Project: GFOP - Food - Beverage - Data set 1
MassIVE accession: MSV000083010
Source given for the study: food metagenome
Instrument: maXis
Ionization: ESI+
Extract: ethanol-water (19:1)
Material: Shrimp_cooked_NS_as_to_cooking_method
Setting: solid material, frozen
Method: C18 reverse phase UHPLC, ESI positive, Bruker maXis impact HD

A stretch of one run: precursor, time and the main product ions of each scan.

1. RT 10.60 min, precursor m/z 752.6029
(184.0735 : 1000)
(185.0759 : 50)
(474.3799 : 22)
(609.4890 : 100)
(610.4911 : 43)
(734.5932 : 912)
(735.5960 : 442)
(736.5972 : 104)
(750.5867 : 61)
(752.6034 : 466)

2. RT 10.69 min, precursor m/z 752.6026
(184.0735 : 1000)
(185.0770 : 61)
(609.4888 : 47)
(610.4910 : 24)
(734.5930 : 369)
(735.5953 : 167)
(736.6006 : 41)
(750.5869 : 378)
(752.6008 : 228)

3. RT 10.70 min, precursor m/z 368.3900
(130.1594 : 130)
(256.2610 : 69)
(312.3269 : 163)
(313.3309 : 41)
(368.3920 : 1000)

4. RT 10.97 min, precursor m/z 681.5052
(86.0969 : 15)
(124.9961 : 19)
(132.1004 : 24)
(184.0732 : 737)
(185.0756 : 136)
(323.1953 : 21)
(335.2584 : 34)
(341.2083 : 62)
(341.3047 : 52)
(342.2165 : 19)
(397.2349 : 16)
(678.5754 : 24)
(679.4904 : 86)
(681.5053 : 1000)

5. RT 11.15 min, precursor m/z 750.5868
(104.1076 : 112)
(105.1100 : 7)
(132.1017 : 61)
(133.1060 : 9)
(178.1089 : 8)
(184.0731 : 224)
(185.0773 : 12)
(208.2074 : 19)
(236.2355 : 6)
(359.2607 : 6)
(472.3653 : 5)
(494.3477 : 7)
(574.5581 : 7)
(597.4917 : 10)
(607.5012 : 7)
(611.5006 : 11)
(746.5908 : 14)
(747.5963 : 58)
(748.5922 : 25)
(750.5876 : 1000)

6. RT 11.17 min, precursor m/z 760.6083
(95.0854 : 8)
(107.0862 : 8)
(121.1004 : 9)
(131.0856 : 15)
(164.0087 : 14)
(184.0730 : 102)
(201.1632 : 9)
(265.2519 : 9)
(313.2742 : 13)
(328.2637 : 11)
(339.2894 : 50)
(385.2768 : 10)
(480.3687 : 18)
(498.3784 : 25)
(499.3839 : 8)
(599.5012 : 9)
(619.4750 : 10)
(621.4876 : 10)
(623.5035 : 348)
(624.5070 : 104)
(758.5925 : 293)
(760.6085 : 1000)

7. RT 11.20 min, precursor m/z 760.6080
(164.0092 : 12)
(184.0728 : 52)
(239.2392 : 9)
(313.2724 : 10)
(339.2893 : 29)
(340.2917 : 7)
(354.2787 : 8)
(385.2716 : 8)
(480.3663 : 10)
(498.3787 : 16)
(621.4824 : 7)
(623.5028 : 340)
(624.5059 : 98)
(758.5912 : 145)
(760.6079 : 1000)

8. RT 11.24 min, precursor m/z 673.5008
(125.0010 : 26)
(184.0733 : 1000)
(185.0757 : 51)
(319.2237 : 130)
(320.2294 : 35)
(321.2419 : 25)
(337.2715 : 89)
(355.2832 : 92)
(356.2777 : 21)
(391.2460 : 21)
(445.2935 : 53)
(473.3239 : 22)
(585.4470 : 62)
(586.4595 : 26)
(670.5565 : 40)
(671.4777 : 24)
(671.5317 : 32)
(671.5757 : 29)
(673.4998 : 685)

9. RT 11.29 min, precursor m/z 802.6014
(104.1078 : 52)
(132.1024 : 29)
(146.9815 : 23)
(184.0731 : 1000)
(185.0757 : 63)
(784.5825 : 109)
(785.5870 : 55)
(800.6056 : 112)

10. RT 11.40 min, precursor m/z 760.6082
(95.0851 : 21)
(119.0871 : 20)
(131.0855 : 23)
(184.0736 : 44)
(239.2374 : 34)
(282.2796 : 24)
(313.2748 : 49)
(354.2787 : 40)
(385.2705 : 35)
(623.5025 : 1000)
(624.5070 : 326)
(760.6075 : 519)

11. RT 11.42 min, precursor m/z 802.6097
(104.1085 : 28)
(184.0734 : 1000)
(185.0765 : 54)
(784.5807 : 108)
(785.5893 : 58)
(800.5936 : 21)
(802.6175 : 235)

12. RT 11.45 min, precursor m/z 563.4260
(208.2050 : 305)
(209.2074 : 52)
(224.2356 : 40)
(225.2394 : 33)
(226.2160 : 79)
(236.2362 : 116)
(254.2485 : 32)
(262.2510 : 52)
(267.2691 : 48)
(271.1901 : 58)
(285.2051 : 43)
(299.2213 : 76)
(300.2287 : 33)
(321.2057 : 69)
(397.3381 : 48)
(425.3615 : 89)
(453.3905 : 44)
(560.4975 : 267)
(561.3867 : 59)
(561.4406 : 63)
(561.5093 : 82)
(563.4274 : 1000)

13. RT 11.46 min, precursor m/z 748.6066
(104.1072 : 319)
(105.1112 : 34)
(120.9661 : 30)
(132.1028 : 138)
(149.1321 : 16)
(164.0083 : 28)
(178.1076 : 50)
(184.0730 : 135)
(359.2560 : 53)
(360.2635 : 21)
(390.2811 : 15)
(472.3683 : 23)
(496.3635 : 31)
(604.4775 : 20)
(607.5086 : 17)
(608.5159 : 16)
(611.5017 : 36)
(702.4527 : 58)
(745.4911 : 54)
(746.5007 : 23)
(746.5660 : 19)
(748.6072 : 1000)

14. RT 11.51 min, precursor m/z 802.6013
(104.1073 : 28)
(184.0736 : 1000)
(185.0770 : 62)
(784.5880 : 103)
(785.5881 : 59)

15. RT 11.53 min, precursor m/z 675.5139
(124.9996 : 21)
(184.0729 : 1000)
(185.0774 : 32)
(238.2555 : 22)
(251.2386 : 38)
(293.2088 : 78)
(321.2431 : 36)
(322.2470 : 27)
(336.2335 : 46)
(337.2733 : 189)
(338.2770 : 72)
(355.2889 : 37)
(409.3305 : 21)
(447.3076 : 49)
(503.3692 : 21)
(559.4385 : 47)
(672.5851 : 25)
(673.5005 : 111)
(675.5178 : 702)

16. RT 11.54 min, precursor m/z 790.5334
(120.9661 : 163)
(164.0092 : 259)
(184.0735 : 1000)
(354.2761 : 53)
(487.2202 : 51)
(623.5046 : 67)
(624.5039 : 166)
(645.4836 : 168)
(646.4878 : 502)
(647.4918 : 113)
(649.5190 : 755)
(650.5225 : 474)
(651.5255 : 121)
(743.4631 : 51)
(744.4662 : 199)
(745.4650 : 86)
(786.5062 : 58)
(786.6240 : 452)
(787.5079 : 318)
(787.6282 : 827)
(788.5067 : 115)
(788.6281 : 362)

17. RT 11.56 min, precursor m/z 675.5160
(184.0327 : 15)
(184.0734 : 509)
(185.0781 : 15)
(251.2359 : 17)
(293.2075 : 67)
(321.2399 : 107)
(322.2439 : 30)
(337.2734 : 115)
(338.2776 : 31)
(355.2822 : 42)
(383.3136 : 31)
(419.2782 : 16)
(447.3068 : 62)
(531.4739 : 19)
(559.4333 : 23)
(560.4387 : 19)
(561.4509 : 20)
(565.4816 : 22)
(587.4618 : 70)
(588.4727 : 22)
(673.5038 : 77)
(675.5157 : 1000)

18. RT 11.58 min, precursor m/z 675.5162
(184.0735 : 400)
(185.0753 : 15)
(293.2079 : 90)
(294.2094 : 16)
(321.2401 : 86)
(322.2379 : 17)
(336.2287 : 12)
(337.2731 : 91)
(338.2744 : 27)
(355.2856 : 38)
(383.3172 : 24)
(419.2762 : 56)
(420.2698 : 15)
(447.3083 : 43)
(448.3071 : 13)
(449.3190 : 15)
(565.4832 : 20)
(587.4658 : 81)
(588.4692 : 41)
(589.4789 : 15)
(673.5000 : 57)
(675.5159 : 1000)

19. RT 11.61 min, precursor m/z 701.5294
(146.9843 : 14)
(184.0732 : 147)
(293.2085 : 112)
(294.2143 : 23)
(317.2113 : 14)
(319.2266 : 26)
(321.2371 : 28)
(337.2706 : 42)
(381.3002 : 26)
(409.3309 : 42)
(419.2756 : 82)
(446.3803 : 14)
(447.3073 : 16)
(558.5054 : 15)
(561.4886 : 29)
(591.5037 : 14)
(613.4779 : 70)
(614.4875 : 24)
(698.5641 : 19)
(699.5115 : 95)
(701.5307 : 1000)

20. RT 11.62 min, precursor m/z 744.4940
(120.9651 : 96)
(164.0078 : 283)
(184.0729 : 1000)
(185.0752 : 86)
(186.0778 : 70)
(279.2682 : 169)
(359.2572 : 404)
(360.2641 : 72)
(390.2792 : 73)
(461.2018 : 133)
(599.4969 : 131)
(600.5054 : 446)
(601.5089 : 106)
(603.4711 : 198)
(604.4792 : 100)
(701.4509 : 458)
(702.4573 : 247)
(740.6147 : 117)
(741.5338 : 109)
(741.6080 : 182)
(742.6094 : 92)
(744.4904 : 548)

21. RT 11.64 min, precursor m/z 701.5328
(184.0742 : 50)
(293.2080 : 102)
(294.2124 : 20)
(295.2237 : 13)
(317.2065 : 11)
(319.2252 : 36)
(321.2412 : 16)
(337.2753 : 13)
(381.3003 : 15)
(409.3335 : 31)
(419.2771 : 79)
(420.2779 : 20)
(421.2893 : 13)
(473.3199 : 13)
(561.4839 : 12)
(585.4500 : 13)
(591.5000 : 11)
(613.4792 : 63)
(614.4765 : 20)
(698.5844 : 14)
(699.5167 : 74)
(701.5316 : 1000)

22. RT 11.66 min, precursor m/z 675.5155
(124.9994 : 24)
(184.0733 : 682)
(185.0751 : 25)
(293.2070 : 120)
(295.2233 : 36)
(321.2374 : 102)
(322.2425 : 25)
(336.2343 : 28)
(337.2739 : 100)
(355.2833 : 70)
(381.2990 : 30)
(383.3145 : 82)
(384.3210 : 32)
(419.2758 : 31)
(420.2825 : 34)
(421.2933 : 38)
(447.3061 : 24)
(549.4868 : 24)
(587.4607 : 84)
(588.4650 : 28)
(589.4730 : 46)
(675.5151 : 1000)

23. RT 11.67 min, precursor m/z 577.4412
(99.0772 : 28)
(127.1129 : 41)
(155.1446 : 82)
(211.2038 : 35)
(299.2225 : 28)
(327.2520 : 59)
(328.2591 : 26)
(349.2355 : 34)
(355.2838 : 91)
(377.2638 : 42)
(383.3162 : 99)
(405.2929 : 63)
(406.2923 : 25)
(411.3476 : 153)
(412.3560 : 58)
(433.3325 : 56)
(439.3782 : 57)
(440.3881 : 38)
(461.3542 : 42)
(574.5182 : 255)
(575.5198 : 100)
(577.4424 : 1000)

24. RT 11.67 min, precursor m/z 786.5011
(91.0541 : 34)
(120.9652 : 188)
(133.1010 : 42)
(164.0082 : 569)
(184.0734 : 356)
(185.0769 : 31)
(239.2387 : 43)
(415.2225 : 83)
(487.2238 : 51)
(623.5020 : 409)
(624.5030 : 176)
(625.4933 : 35)
(645.4829 : 1000)
(646.4878 : 455)
(647.4916 : 88)
(649.5178 : 568)
(650.5159 : 164)
(663.4949 : 43)
(743.4595 : 559)
(744.4595 : 205)
(745.4659 : 60)
(786.4987 : 844)

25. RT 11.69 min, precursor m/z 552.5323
(208.2063 : 119)
(209.2097 : 27)
(210.2198 : 24)
(222.2223 : 99)
(224.2368 : 106)
(236.2370 : 1000)
(237.2402 : 184)
(238.2513 : 80)
(250.2531 : 670)
(251.2570 : 114)
(254.2478 : 201)
(255.2505 : 34)
(268.2637 : 112)
(298.3099 : 27)
(298.3471 : 22)
(504.5140 : 20)
(516.5146 : 29)
(534.5219 : 68)
(535.5286 : 37)
(550.6281 : 686)

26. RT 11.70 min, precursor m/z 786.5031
(120.9661 : 197)
(164.0078 : 513)
(184.0729 : 302)
(185.0789 : 39)
(236.2368 : 77)
(354.2809 : 40)
(415.2186 : 72)
(433.2376 : 39)
(487.2242 : 41)
(488.2228 : 42)
(623.5015 : 349)
(624.5023 : 161)
(645.4830 : 1000)
(646.4868 : 421)
(647.4850 : 70)
(649.5153 : 471)
(650.5228 : 195)
(663.4869 : 44)
(743.4607 : 534)
(744.4658 : 206)
(745.4623 : 58)
(786.5005 : 766)

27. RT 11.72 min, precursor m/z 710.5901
(184.0684 : 33)
(439.2029 : 36)
(472.3733 : 23)
(495.2635 : 185)
(496.2705 : 63)
(528.4717 : 24)
(551.3280 : 209)
(552.3314 : 65)
(573.4653 : 20)
(607.3201 : 22)
(607.3895 : 220)
(608.3923 : 86)
(609.4032 : 20)
(663.4531 : 231)
(664.4554 : 103)
(665.4462 : 26)
(708.5889 : 38)
(708.6215 : 43)
(710.5918 : 1000)

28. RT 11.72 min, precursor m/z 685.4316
(104.1035 : 14)
(184.0733 : 308)
(685.4332 : 1000)

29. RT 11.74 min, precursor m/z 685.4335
(104.1080 : 6)
(132.0997 : 7)
(184.0731 : 107)
(609.3961 : 5)
(685.4353 : 1000)

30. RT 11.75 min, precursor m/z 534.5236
(196.2076 : 67)
(208.2052 : 444)
(209.2086 : 60)
(222.2213 : 224)
(224.2362 : 126)
(225.2407 : 45)
(226.2170 : 96)
(236.2376 : 1000)
(237.2410 : 210)
(250.2552 : 612)
(251.2590 : 93)
(254.2465 : 187)
(268.2646 : 61)
(534.5195 : 97)

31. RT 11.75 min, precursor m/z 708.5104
(439.2036 : 91)
(495.2647 : 705)
(496.2695 : 172)
(497.2709 : 60)
(551.3257 : 901)
(552.3340 : 375)
(553.3311 : 56)
(607.3909 : 1000)
(608.3931 : 363)
(609.3973 : 67)
(663.4518 : 812)
(664.4553 : 432)
(665.4528 : 107)
(708.5132 : 51)

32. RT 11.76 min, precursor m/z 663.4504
(184.0738 : 65)
(383.1436 : 56)
(439.1991 : 230)
(440.2081 : 77)
(495.2657 : 1000)
(496.2685 : 320)
(497.2754 : 65)
(551.3284 : 705)
(552.3305 : 275)
(553.3347 : 57)
(607.3279 : 41)
(607.3909 : 451)
(608.3923 : 214)
(609.3876 : 49)
(661.5048 : 28)
(663.4533 : 197)

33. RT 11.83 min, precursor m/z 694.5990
(184.0726 : 149)
(185.0741 : 51)
(186.0759 : 47)
(383.3138 : 49)
(432.3715 : 351)
(433.3698 : 183)
(692.5312 : 46)
(694.5973 : 1000)

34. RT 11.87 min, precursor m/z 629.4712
(183.1760 : 61)
(325.2405 : 54)
(327.2488 : 105)
(349.2332 : 69)
(407.3171 : 52)
(429.3076 : 62)
(519.4391 : 59)
(541.4225 : 122)
(542.4272 : 55)
(629.4739 : 1000)

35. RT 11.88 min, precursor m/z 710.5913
(528.4695 : 49)
(573.4852 : 94)
(708.6050 : 105)
(710.5913 : 1000)

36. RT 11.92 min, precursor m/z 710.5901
(184.0758 : 71)
(573.4846 : 72)
(574.5023 : 47)
(708.6165 : 83)
(710.5920 : 1000)

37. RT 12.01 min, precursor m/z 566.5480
(208.2023 : 78)
(222.2250 : 79)
(224.2365 : 123)
(236.2363 : 1000)
(237.2411 : 233)
(238.2510 : 73)
(250.2526 : 777)
(251.2565 : 214)
(254.2491 : 123)
(264.2700 : 55)
(268.2647 : 111)
(269.2683 : 41)
(282.2811 : 40)
(548.5386 : 148)

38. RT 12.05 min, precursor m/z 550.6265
(208.2054 : 140)
(224.2366 : 52)
(226.2137 : 30)
(236.2369 : 278)
(237.2404 : 68)
(252.2652 : 27)
(254.2487 : 39)
(255.2522 : 20)
(256.2695 : 19)
(264.2712 : 23)
(270.2778 : 23)
(298.3050 : 24)
(298.3420 : 25)
(459.3610 : 22)
(536.5383 : 83)
(550.6292 : 1000)

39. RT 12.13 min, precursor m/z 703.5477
(146.9834 : 24)
(184.0727 : 88)
(293.2087 : 40)
(295.2192 : 10)
(321.2397 : 148)
(322.2391 : 28)
(383.3104 : 28)
(384.3219 : 16)
(411.3506 : 26)
(425.3304 : 10)
(445.3010 : 11)
(447.3049 : 63)
(448.3082 : 16)
(495.4364 : 16)
(561.4893 : 21)
(587.4598 : 21)
(588.4672 : 15)
(615.4963 : 65)
(616.4927 : 20)
(617.5009 : 13)
(701.5343 : 44)
(703.5476 : 1000)

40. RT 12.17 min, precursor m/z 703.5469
(95.0854 : 16)
(184.0729 : 122)
(185.0755 : 23)
(293.2082 : 64)
(321.2415 : 127)
(322.2432 : 31)
(323.2562 : 19)
(383.3160 : 51)
(409.3297 : 13)
(411.3498 : 26)
(425.3256 : 12)
(447.3088 : 63)
(448.3115 : 25)
(449.3336 : 14)
(475.3384 : 16)
(587.4629 : 25)
(597.4830 : 14)
(615.4931 : 59)
(616.4976 : 20)
(701.4753 : 16)
(701.5327 : 68)
(703.5475 : 1000)

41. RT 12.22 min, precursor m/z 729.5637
(184.0731 : 52)
(293.2072 : 16)
(319.2243 : 78)
(321.2393 : 68)
(322.2414 : 20)
(409.3314 : 27)
(410.3349 : 12)
(411.3434 : 13)
(433.3248 : 12)
(447.3094 : 57)
(448.3092 : 27)
(449.3179 : 32)
(473.3225 : 26)
(575.5005 : 13)
(613.4824 : 27)
(614.4814 : 20)
(641.5079 : 31)
(642.4943 : 15)
(726.6038 : 34)
(727.4639 : 12)
(727.5481 : 56)
(729.5622 : 1000)

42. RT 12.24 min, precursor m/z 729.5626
(184.0744 : 48)
(319.2250 : 95)
(320.2287 : 21)
(321.2390 : 82)
(323.2566 : 12)
(409.3313 : 50)
(411.3471 : 26)
(425.3192 : 13)
(431.3246 : 14)
(437.3666 : 14)
(447.3073 : 59)
(449.3281 : 13)
(473.3275 : 39)
(474.3287 : 13)
(613.4776 : 28)
(614.4835 : 18)
(641.5096 : 42)
(642.5165 : 19)
(667.4378 : 13)
(726.6158 : 42)
(727.5464 : 63)
(729.5626 : 1000)

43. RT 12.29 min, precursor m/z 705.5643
(184.0736 : 472)
(295.2275 : 30)
(321.2374 : 102)
(323.2576 : 47)
(383.3181 : 64)
(409.3268 : 35)
(447.3063 : 50)
(448.3121 : 30)
(449.3160 : 37)
(615.5006 : 83)
(616.5015 : 37)
(618.5220 : 28)
(703.5462 : 1000)
(705.5619 : 606)

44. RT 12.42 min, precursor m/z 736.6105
(184.0718 : 455)
(736.6104 : 1000)

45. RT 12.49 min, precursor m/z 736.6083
(184.0735 : 489)
(185.0807 : 25)
(474.3802 : 41)
(498.3726 : 28)
(733.6027 : 25)
(736.6063 : 1000)

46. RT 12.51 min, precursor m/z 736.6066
(184.0733 : 321)
(575.5067 : 25)
(736.6035 : 1000)

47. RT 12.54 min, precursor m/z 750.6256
(184.0724 : 389)
(359.2583 : 274)
(360.2558 : 126)
(390.2759 : 58)
(611.4949 : 98)
(750.6240 : 1000)

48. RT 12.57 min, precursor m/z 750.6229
(184.0740 : 193)
(359.2576 : 204)
(360.2612 : 103)
(390.2788 : 66)
(391.2822 : 43)
(607.5030 : 41)
(611.5047 : 95)
(612.5198 : 41)
(750.6225 : 1000)

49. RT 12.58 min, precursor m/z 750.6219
(107.0868 : 33)
(131.0874 : 42)
(184.0723 : 174)
(359.2594 : 175)
(360.2601 : 69)
(611.4996 : 100)
(750.6226 : 1000)

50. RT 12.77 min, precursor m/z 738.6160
(184.0732 : 767)
(185.0778 : 46)
(474.3801 : 75)
(475.3849 : 28)
(599.4958 : 38)
(701.4402 : 32)
(736.6082 : 724)
(738.6209 : 1000)

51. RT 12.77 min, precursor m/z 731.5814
(184.0732 : 1000)
(185.0777 : 56)
(321.2406 : 58)
(615.4907 : 39)
(728.6009 : 331)
(729.5848 : 209)
(731.5784 : 603)

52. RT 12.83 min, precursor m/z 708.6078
(118.0531 : 43)
(184.0746 : 416)
(185.0752 : 56)
(446.3836 : 421)
(447.3892 : 178)
(528.4747 : 38)
(705.5322 : 66)
(708.6118 : 1000)

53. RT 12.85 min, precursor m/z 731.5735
(109.1040 : 21)
(124.9986 : 27)
(132.1041 : 52)
(178.1063 : 21)
(184.0369 : 23)
(184.0733 : 1000)
(185.0772 : 62)
(293.2094 : 22)
(321.2365 : 57)
(411.3475 : 28)
(447.3023 : 47)
(475.3366 : 47)
(643.5302 : 33)
(728.5123 : 22)
(728.6021 : 401)
(729.6019 : 228)
(731.5767 : 792)

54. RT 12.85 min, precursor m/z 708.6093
(144.1002 : 26)
(146.9785 : 40)
(184.0739 : 273)
(185.0756 : 71)
(411.3484 : 30)
(446.3825 : 394)
(447.3899 : 117)
(705.5533 : 70)
(706.5389 : 26)
(708.6112 : 1000)

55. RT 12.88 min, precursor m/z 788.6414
(120.9672 : 38)
(145.9993 : 22)
(146.9850 : 24)
(164.0084 : 84)
(184.0732 : 288)
(185.0769 : 17)
(339.2897 : 25)
(354.2785 : 18)
(623.5008 : 61)
(624.5065 : 19)
(645.4834 : 130)
(646.4835 : 60)
(647.4912 : 22)
(649.5187 : 395)
(650.5206 : 184)
(651.5224 : 30)
(727.4648 : 41)
(728.4737 : 20)
(743.4597 : 86)
(744.4582 : 36)
(786.5035 : 114)
(788.6384 : 1000)

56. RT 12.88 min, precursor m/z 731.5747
(86.0981 : 30)
(104.1053 : 44)
(132.1004 : 31)
(184.0731 : 1000)
(185.0781 : 65)
(321.2399 : 111)
(322.2454 : 22)
(411.3488 : 35)
(447.3060 : 36)
(475.3385 : 33)
(615.4974 : 32)
(643.5272 : 47)
(728.6025 : 389)
(729.5993 : 229)
(731.5795 : 872)

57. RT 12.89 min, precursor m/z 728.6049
(104.1068 : 58)
(132.1016 : 34)
(146.9805 : 43)
(184.0734 : 1000)
(185.0753 : 42)
(293.2105 : 26)
(321.2403 : 89)
(411.3474 : 28)
(447.3058 : 53)
(475.3382 : 33)
(521.4465 : 21)
(543.4374 : 31)
(615.5013 : 25)
(643.5273 : 35)
(667.4293 : 29)
(724.6124 : 34)
(725.5306 : 24)
(725.6122 : 312)
(726.5078 : 36)
(726.6210 : 144)
(728.6034 : 565)

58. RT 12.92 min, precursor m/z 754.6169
(104.1063 : 120)
(132.1017 : 46)
(146.9801 : 22)
(178.1076 : 14)
(184.0733 : 191)
(185.0776 : 24)
(319.2230 : 12)
(321.2374 : 18)
(327.2896 : 39)
(328.2913 : 18)
(437.3575 : 13)
(439.3815 : 11)
(569.4534 : 20)
(611.5029 : 147)
(612.5076 : 36)
(613.5019 : 15)
(693.4478 : 26)
(750.6253 : 106)
(751.6265 : 544)
(752.5215 : 24)
(752.6299 : 210)
(754.6180 : 1000)

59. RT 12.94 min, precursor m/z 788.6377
(120.9660 : 37)
(146.9805 : 22)
(164.0089 : 74)
(184.0735 : 267)
(185.0766 : 17)
(354.2804 : 16)
(385.2730 : 20)
(603.4731 : 16)
(623.5013 : 46)
(624.5054 : 28)
(645.4861 : 142)
(646.4872 : 66)
(647.4935 : 15)
(649.5184 : 368)
(650.5191 : 142)
(651.5237 : 36)
(727.4613 : 37)
(728.4760 : 24)
(743.4592 : 71)
(744.4640 : 31)
(786.5065 : 102)
(788.6383 : 1000)

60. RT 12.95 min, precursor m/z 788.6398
(120.9655 : 46)
(164.0085 : 98)
(184.0737 : 268)
(185.0748 : 22)
(265.2527 : 26)
(339.2884 : 22)
(354.2774 : 18)
(603.4753 : 23)
(623.5032 : 45)
(624.5072 : 32)
(645.4832 : 130)
(646.4876 : 69)
(647.4950 : 18)
(649.5180 : 361)
(650.5205 : 160)
(651.5264 : 35)
(727.4711 : 42)
(728.4630 : 20)
(743.4603 : 56)
(744.4635 : 34)
(786.5103 : 102)
(788.6383 : 1000)

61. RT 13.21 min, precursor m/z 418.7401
(86.0981 : 198)
(124.9999 : 457)
(131.0008 : 126)
(140.9850 : 135)
(142.9807 : 101)
(142.9988 : 95)
(155.0000 : 81)
(157.0152 : 109)
(163.0156 : 454)
(166.9991 : 162)
(174.9895 : 89)
(181.0248 : 158)
(182.9944 : 70)
(184.0737 : 1000)
(185.0107 : 74)
(185.0781 : 69)
(189.0056 : 133)
(190.9995 : 87)
(203.0194 : 125)
(205.0200 : 84)
(356.1572 : 123)
(357.1501 : 108)

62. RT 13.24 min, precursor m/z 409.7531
(86.0970 : 85)
(124.9996 : 116)
(140.9868 : 37)
(151.0081 : 22)
(163.0153 : 214)
(181.0257 : 44)
(184.0742 : 181)
(189.0063 : 34)
(190.9999 : 32)
(199.0237 : 22)
(205.0210 : 22)
(241.0772 : 21)
(263.0979 : 20)
(313.2025 : 41)
(331.2167 : 101)
(341.1790 : 1000)
(342.1817 : 241)
(343.1864 : 38)
(345.1693 : 24)
(359.1882 : 152)
(360.1996 : 37)
(383.1678 : 22)

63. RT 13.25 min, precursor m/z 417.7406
(86.0971 : 349)
(98.9849 : 89)
(124.9998 : 650)
(140.9855 : 118)
(163.0157 : 1000)
(166.0625 : 89)
(167.0003 : 118)
(168.9965 : 91)
(174.9905 : 100)
(178.9786 : 287)
(181.0255 : 253)
(184.0741 : 838)
(185.0117 : 113)
(187.0030 : 91)
(189.0060 : 106)
(191.0035 : 95)
(256.0052 : 155)
(327.1591 : 87)
(347.1863 : 96)
(355.1388 : 146)
(357.1510 : 751)
(358.1526 : 234)

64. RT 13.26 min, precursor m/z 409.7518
(86.0968 : 84)
(124.9994 : 135)
(163.0160 : 184)
(166.0626 : 25)
(178.9785 : 30)
(181.0253 : 46)
(184.0737 : 157)
(199.0242 : 27)
(213.0352 : 28)
(213.9567 : 50)
(226.9400 : 39)
(241.0737 : 36)
(256.0008 : 27)
(312.0293 : 33)
(313.2051 : 49)
(331.2142 : 93)
(341.1787 : 1000)
(342.1815 : 213)
(343.1850 : 27)
(359.1911 : 140)
(360.1954 : 27)
(383.1689 : 94)
